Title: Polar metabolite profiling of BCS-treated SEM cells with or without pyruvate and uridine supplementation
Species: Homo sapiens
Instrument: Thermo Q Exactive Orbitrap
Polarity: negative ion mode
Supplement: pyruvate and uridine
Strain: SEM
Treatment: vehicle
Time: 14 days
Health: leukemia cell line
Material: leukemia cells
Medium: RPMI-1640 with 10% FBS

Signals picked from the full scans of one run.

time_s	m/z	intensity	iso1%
603	318.047	9.5e4	-
603	299.043	7.0e4	-
603	297.244	6.3e4	-
604	191.027	1.7e5	-
604	157.051	1.1e5	-
604	300.035	8.2e4	-
604	426.006	8.1e4	-
604	259.022	6.9e4	-
605	566.114	1.6e5	33
606	71.014	7.5e5	-
606	476.069	2.2e5	31
606	584.124	2.1e5	22
606	147.035	1.7e5	-
606	129.023	1.3e5	-
606	457.056	1.2e5	17
606	294.993	1.1e5	-
606	430.062	8.1e4	-
606	249.061	7.9e4	-
606	510.074	7.8e4	-
606	112.999	7.3e4	-
606	109.040	7.1e4	-
606	275.040	6.4e4	-
607	413.066	1.8e5	-
607	281.028	1.2e5	-
607	164.056	1.2e6	6
607	130.998	3.4e5	-
607	339.057	2.3e5	-
607	157.087	2.0e5	-
607	502.980	1.6e5	-
607	96.977	1.5e5	-
607	387.067	1.3e5	-
607	602.134	1.1e5	-
607	198.060	7.7e4	-
607	585.078	7.5e4	-
607	359.043	7.4e4	-
607	235.027	6.6e4	-
607	265.056	6.5e4	-
607	269.248	6.4e4	-
609	83.014	9.9e5	-
609	189.052	1.2e5	-
609	175.086	1.2e5	-
609	116.035	9.9e4	-
609	227.961	9.4e4	-
609	586.992	7.3e4	-
610	403.062	1.7e5	27
610	444.016	7.7e4	36
610	251.017	7.0e4	-
610	393.048	1.2e6	-
610	257.981	1.1e6	11
610	306.985	1.0e6	-
610	426.955	1.0e6	17
610	364.991	6.2e5	-
610	392.035	5.4e5	-
610	429.058	4.6e5	-
610	175.017	3.5e5	-
610	161.009	3.0e5	-
610	392.052	2.8e5	-
610	175.018	2.5e5	-
610	376.041	2.1e5	-
610	138.986	1.8e5	-
610	343.029	1.5e5	19
610	461.024	1.3e5	-
610	570.998	1.3e5	-
610	332.062	1.3e5	-
610	351.057	1.2e5	-
610	361.040	1.2e5	-
610	78.959	1.1e5	-
610	274.000	9.6e4	-
610	229.986	9.2e4	-
610	199.134	8.7e4	-
610	321.000	8.7e4	-
610	103.040	8.3e4	-
610	389.034	8.1e4	-
610	439.013	7.3e4	-
610	539.000	7.1e4	-
610	601.071	7.1e4	-
610	86.001	7.0e4	-
610	567.066	6.7e4	-
610	177.004	6.5e4	-
610	423.058	6.4e4	-
611	423.039	3.5e5	-
611	441.049	2.6e5	21
611	405.029	1.7e5	-
611	487.099	7.6e4	-
612	365.054	7.7e5	9
612	425.003	4.0e5	-
612	152.980	2.6e5	-
612	364.057	2.5e5	-
612	166.044	2.3e5	-
612	208.046	1.2e5	-
612	185.118	1.2e5	-
612	320.062	9.8e4	-
612	113.061	7.1e4	-
612	173.026	6.9e4	-
613	390.036	9.5e5	-
613	347.043	5.7e5	15
613	346.046	1.4e5	-
613	443.013	5.1e5	-
613	217.016	2.9e5	-
613	147.024	2.2e5	-
613	323.028	1.9e5	-
613	520.990	1.8e5	-
613	100.012	1.5e5	-
613	346.056	1.2e5	-
613	166.014	1.0e5	-
613	381.542	1.0e5	-
613	134.047	1.0e5	-
613	183.971	9.9e4	-
613	505.030	9.6e4	-
613	599.020	9.3e4	-
613	313.004	9.0e4	-
613	148.994	8.9e4	-
613	175.036	8.9e4	-
613	487.021	8.1e4	-
613	617.031	7.8e4	-
613	640.031	6.8e4	-
613	313.044	6.4e4	-
613	128.997	6.4e4	-
613	143.035	6.3e4	-
614	447.992	6.6e4	-
615	393.037	1.1e5	-
615	504.009	1.1e5	-
615	440.999	9.1e4	-
615	471.025	7.9e4	-
615	331.048	7.8e4	-
615	221.082	7.1e4	-
616	302.533	1.3e6	20
616	628.058	2.2e5	28
616	820.087	1.8e5	-
616	368.008	9.9e4	-
616	111.020	9.4e4	-
616	88.040	7.0e4	-
618	257.981	6.7e5	18
618	381.048	2.3e5	-
618	376.041	1.9e5	-
618	481.039	1.7e5	36
618	202.072	1.3e5	-
618	383.064	1.0e5	-
618	200.974	7.8e4	-
618	317.063	7.7e4	-
618	216.020	7.2e4	-
618	159.030	6.5e4	-
618	126.019	6.1e4	-
619	424.042	5.2e5	-
619	341.073	4.6e5	-
619	406.031	4.5e5	-
619	248.973	3.1e5	-
619	613.142	2.6e5	20
619	377.016	1.4e5	-
619	395.026	1.3e5	-
619	154.981	8.4e4	-
619	118.041	7.9e4	-
619	208.986	7.9e4	-
619	135.045	7.8e4	-
619	187.061	7.5e4	-
619	96.009	6.9e4	-
619	454.571	6.6e4	-
619	84.009	6.5e4	-
619	453.993	6.2e4	-
619	541.085	6.0e4	-
620	407.027	1.4e6	13
621	123.999	7.2e5	9
621	88.004	3.5e5	-
621	197.912	8.2e4	-
621	135.971	7.5e4	-
621	118.998	7.3e4	-
621	422.003	6.2e4	-
621	253.050	6.1e4	-
622	399.042	6.7e4	-
624	421.024	1.1e5	-
624	273.072	9.6e4	-
624	377.035	9.6e4	-
624	836.084	6.7e4	-
625	306.985	8.8e5	14
625	364.991	6.1e5	15
625	570.998	1.5e5	-
625	373.040	1.1e5	-
625	332.062	1.1e5	-
625	260.992	8.2e4	-
625	358.046	7.7e4	-
625	257.981	8.9e5	14
625	423.022	6.7e5	11
625	175.017	3.3e5	-
625	359.043	3.0e5	10
625	351.057	2.7e5	-
625	422.026	2.4e5	-
625	321.046	1.9e5	16
625	415.037	1.8e5	23
625	755.080	1.5e5	-
625	175.086	1.1e5	-
625	229.986	8.9e4	-
625	198.062	8.4e4	-
625	602.987	8.0e4	-
625	365.009	7.9e4	-
625	350.975	7.7e4	-
625	276.987	6.3e4	-
625	134.046	6.0e4	-
625	274.000	6.0e4	-
627	228.996	3.3e5	11
627	166.996	1.3e5	-
627	275.125	9.8e4	-
627	342.076	6.8e4	-
627	276.072	6.7e4	-
627	379.032	6.0e4	-
628	437.019	1.5e5	17
628	87.009	1.0e6	-
628	173.082	1.1e5	-
628	144.111	9.6e4	-
628	459.001	8.1e4	-
628	109.041	7.2e4	-
630	578.960	3.3e5	25
630	366.068	1.5e5	-
630	183.103	6.7e4	-
630	388.966	6.4e4	-
631	106.996	4.3e5	9
631	99.045	6.2e4	-
632	570.998	8.9e4	-
633	197.977	2.3e5	-
633	197.913	1.0e5	-
633	136.994	6.9e4	-
634	201.004	3.4e5	-
634	103.004	2.4e5	-
634	373.040	1.6e5	-
634	358.047	1.3e5	-
634	140.012	7.9e4	-
634	198.003	6.6e4	-
634	113.061	6.1e4	-
636	381.981	4.9e5	11
636	269.212	6.4e4	-
637	294.083	1.7e5	-
637	175.036	8.8e4	-
637	197.999	8.7e4	-
637	265.020	7.5e4	-
639	323.062	1.6e5	14
639	172.025	5.0e5	-
639	86.025	2.3e5	-
639	197.979	2.1e5	-
639	237.124	1.4e5	-
639	379.068	1.2e5	-
639	128.997	7.7e4	-
639	337.041	6.7e4	-
639	198.004	6.6e4	-
639	129.039	6.5e4	-
639	235.046	6.2e4	-
640	365.036	6.4e5	13
640	333.059	4.0e5	-
640	359.119	2.1e5	15
640	283.030	1.6e5	-
640	395.064	1.4e5	-
640	261.109	1.2e5	-
640	397.079	8.8e4	-
640	192.963	8.6e4	-
640	219.968	8.0e4	-
640	130.014	6.4e4	-
642	367.105	1.0e5	14
642	365.053	9.1e4	-
642	105.019	1.3e6	-
642	134.017	9.8e5	-
642	349.041	2.4e5	-
642	286.919	1.8e5	-
642	174.963	1.4e5	-
642	215.033	1.4e5	-
642	170.993	1.3e5	-
642	253.002	1.2e5	-
642	284.041	9.5e4	-
642	132.972	8.7e4	-
642	348.057	7.6e4	-
642	476.068	6.5e4	40
642	377.017	6.4e4	-
642	206.030	6.3e4	-
643	359.043	1.1e6	15
643	361.022	4.6e5	8
643	358.046	2.2e5	-
643	239.077	2.0e5	-
643	363.074	1.9e5	14
643	357.027	1.3e5	-
643	278.998	1.1e5	-
643	360.026	7.2e4	-
643	161.046	1.0e6	7
643	351.057	8.1e5	12
643	316.036	6.6e5	-
643	309.046	6.3e5	14
643	175.033	3.7e5	-
643	175.017	3.2e5	-
643	172.958	2.0e5	-
643	373.040	1.9e5	-
643	175.086	1.7e5	-
643	259.022	1.6e5	-
643	177.004	1.4e5	-
643	294.983	1.3e5	-
643	175.035	1.2e5	-
643	197.007	1.1e5	-
643	229.986	7.9e4	-
643	174.041	7.7e4	-
643	395.009	6.9e4	-
643	393.012	6.4e4	-
643	126.020	6.1e4	-
645	299.015	1.3e5	-
645	277.033	8.4e4	-
645	321.064	1.2e6	12
645	275.021	9.8e5	12
645	117.019	8.2e5	-
645	333.027	4.0e5	10
645	201.038	2.9e5	-
645	307.031	2.8e5	-
645	320.067	2.7e5	-
645	236.988	2.6e5	12
645	319.011	1.7e5	-
645	315.016	1.6e5	7
645	314.965	1.5e5	-
645	332.031	1.5e5	-
645	141.019	1.2e5	-
645	229.035	7.9e4	-
645	386.970	7.5e4	-
645	330.047	7.3e4	-
645	350.042	7.1e4	-
645	193.035	6.5e4	-
646	306.985	1.1e6	15
646	257.981	7.7e5	14
646	570.998	2.7e5	-
646	260.992	9.8e4	-
646	235.992	6.4e4	-
646	71.014	3.9e5	-
646	274.025	2.4e5	-
646	125.024	1.5e5	-
646	221.060	1.4e5	-
646	303.035	1.1e5	21
646	72.993	1.1e5	-
646	345.058	1.0e5	-
646	127.076	1.0e5	-
646	159.030	9.9e4	-
646	177.040	9.0e4	-
646	81.046	8.7e4	-
646	348.038	6.8e4	-
646	174.947	6.4e4	-
648	96.970	1.1e6	-
648	133.020	2.4e5	-
648	78.959	1.4e5	-
648	273.073	1.3e5	-
648	114.019	9.2e4	-
648	193.008	8.6e4	-
648	201.113	8.4e4	-
648	100.985	6.1e4	-
649	87.009	6.1e5	-
649	132.974	1.0e5	-
649	185.987	7.8e4	-
649	154.995	7.5e4	-
649	154.947	6.8e4	-
651	108.004	2.1e5	-
651	197.912	1.2e5	-
651	178.992	1.2e5	-
651	93.001	9.6e4	-
651	198.003	9.0e4	-
653	127.004	8.0e5	6
653	168.991	4.6e5	-
653	380.064	3.9e5	12
653	348.026	1.5e5	-
653	153.990	8.2e4	-
653	198.063	6.6e4	-
654	349.022	4.7e5	-
654	390.036	1.9e5	-
654	392.036	1.0e5	-
654	407.027	4.8e5	18
654	425.038	3.7e5	-
654	115.040	3.0e5	-
654	197.979	2.2e5	-
654	389.017	1.4e5	-
654	406.031	1.3e5	-
654	326.974	1.2e5	-
654	154.003	7.5e4	-
654	143.035	7.5e4	-
654	242.176	7.1e4	-
654	134.046	6.0e4	-
655	445.053	2.0e5	15
655	393.012	1.4e5	22
656	88.988	3.8e5	-
656	277.144	1.5e5	-
656	371.066	1.5e5	-
656	480.982	1.3e5	-
656	197.974	1.1e5	-
656	249.061	7.6e4	-
656	199.097	7.3e4	-
656	187.061	6.3e4	-
656	112.999	6.3e4	-
656	107.999	6.1e4	-
657	377.013	1.4e5	16
657	474.974	1.0e5	23
657	390.954	6.3e4	-
657	328.937	6.2e4	-
657	689.006	6.0e4	24
657	556.978	6.0e4	-
658	423.000	4.4e5	-
659	135.024	5.3e5	-
659	197.977	2.6e5	-
659	134.988	2.4e5	-
659	95.980	2.0e5	-
659	437.006	1.3e5	-
659	357.970	1.3e5	20
659	135.020	1.2e5	-
659	333.066	9.4e4	-
